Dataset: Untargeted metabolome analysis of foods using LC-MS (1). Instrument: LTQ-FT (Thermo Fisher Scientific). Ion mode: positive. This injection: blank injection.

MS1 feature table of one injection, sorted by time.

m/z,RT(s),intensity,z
789.232,5116,5.3e3,-
1381.123,5116,3.5e3,-
314.269,5116,3.3e3,-
351.214,5116,3.2e3,-
269.211,5116,2.9e3,-
552.473,5117,4.9e3,-
357.245,5119,3.2e3,-
552.449,5121,3.5e3,-
424.962,5121,3.1e3,-
283.263,5123,3.7e3,-
422.293,5123,3.7e3,-
394.619,5123,3.6e3,-
295.226,5123,3.2e3,-
613.847,5125,5.7e3,-
445.222,5125,3.7e3,-
373.240,5127,5.1e3,-
281.247,5127,4.1e3,-
253.086,5127,3.6e3,-
395.301,5128,3.7e3,-
323.240,5130,2.9e3,-
789.216,5132,5.0e3,-
552.455,5132,4.5e3,-
424.968,5132,4.2e3,-
1381.094,5132,3.4e3,-
920.742,5132,3.3e3,-
360.274,5132,3.1e3,-
394.613,5133,3.6e3,-
1104.878,5133,2.9e3,-
342.254,5135,4.2e3,-
325.201,5135,3.5e3,-
789.234,5137,4.2e3,-
690.579,5141,6.0e3,-
281.247,5141,3.6e3,-
313.237,5141,3.0e3,-
381.243,5142,5.3e3,-
283.263,5142,4.8e3,-
392.287,5142,3.4e3,-
351.214,5142,2.9e3,-
424.967,5142,2.9e3,-
279.232,5142,2.9e3,-
613.835,5146,6.6e3,-
399.253,5148,6.5e3,-
690.561,5148,6.3e3,-
789.207,5148,4.9e3,-
422.293,5148,3.8e3,-
413.233,5149,5.5e3,-
345.282,5149,4.1e3,-
253.086,5149,3.8e3,-
249.206,5153,3.4e3,-
313.237,5155,3.1e3,-
789.195,5157,4.8e3,-
552.443,5157,4.4e3,-
424.956,5157,3.9e3,-
378.248,5157,3.1e3,-
314.269,5157,2.9e3,-
552.472,5162,4.2e3,-
613.870,5162,3.4e3,-
390.303,5162,3.2e3,-
424.980,5162,3.1e3,-
360.274,5162,3.1e3,-
789.248,5164,4.5e3,-
281.247,5164,3.9e3,-
253.086,5164,3.7e3,1
552.479,5164,3.5e3,-
357.245,5164,3.3e3,-
283.263,5165,4.7e3,1
249.206,5165,3.3e3,-
311.221,5167,5.8e3,-
445.223,5167,3.7e3,-
328.274,5167,3.5e3,-
563.090,5169,4.7e3,1
572.150,5171,6.4e3,1
381.243,5171,5.6e3,-
789.205,5171,4.6e3,-
253.086,5171,3.8e3,-
1381.070,5171,3.7e3,-
613.833,5173,6.0e3,-
690.550,5173,5.7e3,-
373.240,5173,5.3e3,1
394.612,5173,2.9e3,-
552.454,5174,4.2e3,-
552.469,5176,4.4e3,-
460.389,5176,3.4e3,-
281.247,5178,4.0e3,-
392.287,5178,3.9e3,-
313.237,5178,3.2e3,-
690.562,5180,6.3e3,-
613.836,5180,5.9e3,-
311.221,5180,5.7e3,-
342.254,5180,3.7e3,-
378.248,5180,3.5e3,-
351.214,5185,3.1e3,-
613.863,5187,5.5e3,-
458.278,5189,5.7e3,-
283.263,5189,4.7e3,-
613.871,5190,6.6e3,-
789.249,5192,5.4e3,-
552.482,5192,4.2e3,-
1381.147,5192,3.4e3,-
424.990,5192,3.4e3,-
